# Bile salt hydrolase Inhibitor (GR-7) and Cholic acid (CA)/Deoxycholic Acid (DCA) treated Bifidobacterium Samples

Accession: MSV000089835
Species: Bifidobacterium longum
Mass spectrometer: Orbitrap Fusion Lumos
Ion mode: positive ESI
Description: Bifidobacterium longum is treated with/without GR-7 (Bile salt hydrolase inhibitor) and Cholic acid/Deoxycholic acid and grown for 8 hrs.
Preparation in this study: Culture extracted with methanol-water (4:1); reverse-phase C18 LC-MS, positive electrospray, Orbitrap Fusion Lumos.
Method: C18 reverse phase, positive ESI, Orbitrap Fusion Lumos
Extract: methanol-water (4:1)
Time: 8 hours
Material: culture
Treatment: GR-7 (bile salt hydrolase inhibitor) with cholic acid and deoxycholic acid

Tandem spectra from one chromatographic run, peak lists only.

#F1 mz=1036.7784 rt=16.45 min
534.525 100
776.750 20
552.538 4
516.516 3
310.824 3
707.349 3
559.130 3
499.707 2
508.548 2
326.822 2

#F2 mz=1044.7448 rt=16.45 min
1044.747 100
784.716 45
802.729 7
882.694 7
622.461 4
283.020 3
483.040 3
116.081 3
490.843 3
518.775 3
663.402 2
499.541 2
496.979 2
253.207 2
545.388 2
388.818 2
116.085 2
107.924 1

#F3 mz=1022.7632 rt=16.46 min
521.513 100
522.516 80
520.509 57
764.740 21
763.738 5
535.529 5
540.526 4
539.524 3
536.532 3
762.734 2
534.528 2
503.503 2

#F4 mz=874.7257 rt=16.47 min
534.525 100
552.536 36
776.751 11
576.508 10
577.511 9
575.499 6
601.516 5
602.523 4
574.494 4
266.284 4
614.492 4
516.515 4
632.502 3
95.086 3
650.516 3
326.306 3
490.675 2
382.851 2
756.538 2

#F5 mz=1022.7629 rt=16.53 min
521.513 100
522.516 82
520.510 55
764.742 16
535.528 5
763.741 3
539.522 3
536.531 3
540.526 3
534.524 3
522.562 3
520.554 2
503.504 2
762.734 2

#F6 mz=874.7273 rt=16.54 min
534.525 100
552.536 29
577.511 14
776.749 11
576.508 8
575.500 6
601.514 6
600.507 5
516.514 4
603.528 4
574.491 4
632.499 4
689.646 3
184.074 2
326.306 2
366.814 2
216.135 2
405.431 2

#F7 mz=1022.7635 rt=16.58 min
521.513 100
522.516 90
520.510 54
764.741 27
535.530 4
536.530 4
534.525 4
763.734 4
522.471 3
539.524 3
1000.260 3
540.527 3
836.008 3
762.737 2
522.562 2
276.999 2

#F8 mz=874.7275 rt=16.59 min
534.525 100
552.536 34
776.749 13
577.510 10
576.507 8
601.512 6
575.497 5
574.492 5
614.490 5
516.517 4
603.524 4
266.285 4
326.305 3
600.506 3
184.074 3
689.649 2
95.086 2

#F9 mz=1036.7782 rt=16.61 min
534.525 100
776.750 11
552.536 4
516.515 3

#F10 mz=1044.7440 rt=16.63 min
1044.747 100
784.716 72
802.727 14
882.693 9
622.458 7
283.019 6
542.493 4
784.634 4
520.509 4
116.081 3
424.188 2
402.772 2
608.044 2
269.772 2
116.085 2
157.902 2
131.874 2

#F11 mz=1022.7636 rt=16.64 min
521.513 100
522.516 88
520.509 52
764.741 22
535.527 5
762.733 5
763.734 4
503.505 4
266.284 3
521.479 3
237.242 2
733.906 2
238.016 2
212.753 2
254.249 2
152.108 2

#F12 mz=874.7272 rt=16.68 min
534.525 100
552.536 32
776.750 19
576.507 10
577.510 10
575.498 9
601.512 7
689.646 4
632.499 4
574.491 4
650.512 4
603.529 3
600.506 3
857.750 3
602.523 3
388.955 3
745.423 2
95.085 2
266.283 2
662.290 2

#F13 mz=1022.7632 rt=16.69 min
521.513 100
522.516 85
520.510 53
764.740 21
763.738 5
535.529 3
504.506 3
762.731 3
536.532 3
539.523 2

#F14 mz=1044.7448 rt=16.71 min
784.716 100
1044.746 65
802.726 19
622.458 7
882.693 7
520.510 6
283.020 5
542.491 4
658.860 3
418.469 3
651.503 3
881.914 3
286.338 3
248.227 3
534.228 3
192.823 2

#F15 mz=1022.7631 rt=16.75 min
521.513 100
522.516 88
520.510 56
764.740 22
763.738 5
521.558 3
539.524 3
536.532 3
535.529 3
503.503 3
522.561 3
522.470 3
502.497 2

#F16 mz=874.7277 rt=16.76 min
534.525 100
552.535 34
577.511 14
576.508 12
776.750 12
575.498 10
601.511 9
600.507 8
603.525 5
689.642 5
602.524 4
614.497 4
95.085 4
109.101 4
184.074 4
702.686 3
574.494 3
217.973 3
264.232 3
389.068 3
238.905 3
266.284 3
283.243 3
206.244 3
180.894 3
180.885 2
135.117 2
116.983 2

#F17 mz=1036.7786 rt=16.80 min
534.525 100
776.750 14
552.536 3
516.515 2

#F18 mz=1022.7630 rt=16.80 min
521.513 100
522.516 78
520.509 53
764.741 21
763.738 5
540.526 4
503.502 4
539.523 3
762.732 3
535.528 3
536.533 3
504.505 2

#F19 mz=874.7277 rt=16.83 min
534.525 100
552.535 33
577.511 14
776.750 13
576.507 11
603.524 7
601.510 6
575.498 5
602.522 5
574.490 5
516.514 5
600.505 4
266.285 4
614.492 3
689.643 3
650.514 3
683.282 3
463.896 3
688.563 3
719.771 3
655.041 3
403.802 3
314.658 2
301.049 2
190.950 2

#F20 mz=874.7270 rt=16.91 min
534.524 100
552.535 40
577.510 22
576.507 16
574.489 10
776.748 10
601.512 10
575.501 8
600.503 8
857.751 6
95.085 6
603.525 6
269.235 5
874.716 5
832.025 5
602.523 5
431.975 5
755.827 5
370.923 5
308.922 4
847.029 4
366.041 4
482.450 4
109.101 4
166.215 4
144.956 4
150.837 3
195.856 3
115.873 3

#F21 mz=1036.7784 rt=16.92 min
534.525 100
776.751 13
552.535 3

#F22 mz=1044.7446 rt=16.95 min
1044.746 100
784.715 70
802.725 14
882.693 9
542.492 8
622.458 5
520.508 5
701.047 3
524.324 3
556.613 3
116.081 3
852.997 3
748.581 3
457.231 3
389.148 2
184.237 2
123.868 2

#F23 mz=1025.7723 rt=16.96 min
522.515 100
521.512 97
523.518 52
520.507 45
765.741 30
763.736 11
977.089 7
567.666 7
211.097 7
402.993 7
393.666 7
158.107 7
127.958 6
119.119 4
112.839 4

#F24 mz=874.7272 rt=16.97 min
534.524 100
552.535 32
577.511 20
576.507 19
575.498 11
601.509 9
603.524 8
600.505 8
602.521 7
776.751 7
574.491 6
95.085 5
516.515 5
269.285 4
757.682 4
835.163 4
477.140 4
632.497 4
201.130 3
186.109 3
121.101 3
184.847 3
147.967 3
133.924 2
107.085 2
109.101 2
112.129 2

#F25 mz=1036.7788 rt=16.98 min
534.525 100
776.750 10
552.535 3
516.514 2

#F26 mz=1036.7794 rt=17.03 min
534.525 100
776.750 10
516.514 3
552.535 3

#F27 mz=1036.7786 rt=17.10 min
534.525 100
776.750 14
552.535 4
516.515 3

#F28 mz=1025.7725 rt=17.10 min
521.512 100
522.515 76
520.508 38
523.518 37
765.742 14
780.074 10
465.084 9
716.359 9
226.768 8
239.266 8
174.162 8
143.821 7
120.042 6
125.958 6
107.085 5
105.130 5
112.090 5

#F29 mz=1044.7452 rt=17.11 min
1044.746 100
784.716 43
802.726 8
882.696 7
520.510 3
912.355 2
116.081 2
1022.257 2
529.082 2
619.358 2

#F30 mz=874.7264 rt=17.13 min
534.524 100
552.535 29
576.506 26
577.509 25
601.511 17
575.498 15
603.525 12
776.751 10
602.520 10
600.507 9
534.481 7
574.491 7
689.646 6
184.073 4
398.032 4
712.651 4
408.158 4
366.422 4
95.085 4
275.242 3
223.005 3
189.936 3
104.858 2
111.120 2

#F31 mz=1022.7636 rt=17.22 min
521.513 100
522.516 98
520.510 60
764.741 32
763.739 5
539.524 4
762.733 4
522.562 3
535.527 3
540.529 2
534.524 2
503.499 2

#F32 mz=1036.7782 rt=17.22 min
534.525 100
776.751 14
552.536 4

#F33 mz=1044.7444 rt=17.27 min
1044.744 100
784.714 69
802.726 13
882.691 7
622.457 4
502.498 3
116.081 2
283.018 2
699.650 2
690.901 2
623.075 2
864.179 2
300.945 2
623.139 2
270.861 2
269.316 2
116.085 2

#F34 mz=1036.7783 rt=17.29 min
534.526 100
776.752 16
552.536 5
516.514 4
472.367 2
945.200 2
314.295 2
181.825 2

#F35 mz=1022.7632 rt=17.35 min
521.513 100
522.516 83
520.510 58
764.741 25
763.737 8
539.524 4
535.527 4
540.529 4
762.732 3
503.503 3
522.563 2

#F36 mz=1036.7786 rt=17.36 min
534.525 100
776.751 12
552.536 3
516.517 2

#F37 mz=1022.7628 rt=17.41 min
521.513 100
522.516 86
520.510 59
764.741 21
539.524 6
763.738 5
503.501 3
540.529 3
762.731 3
504.505 3
535.528 2

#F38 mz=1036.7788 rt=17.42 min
534.525 100
776.750 12
552.535 4

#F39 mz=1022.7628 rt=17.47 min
521.513 100
522.516 74
520.510 49
764.741 22
763.738 5
762.735 4
503.502 3
539.521 3
536.532 2
535.528 2
266.284 2
504.505 2
534.523 2

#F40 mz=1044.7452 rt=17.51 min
1044.747 100
784.716 64
802.727 13
622.458 5
882.693 5
520.510 4
283.019 4
542.492 3
116.080 2
502.498 2
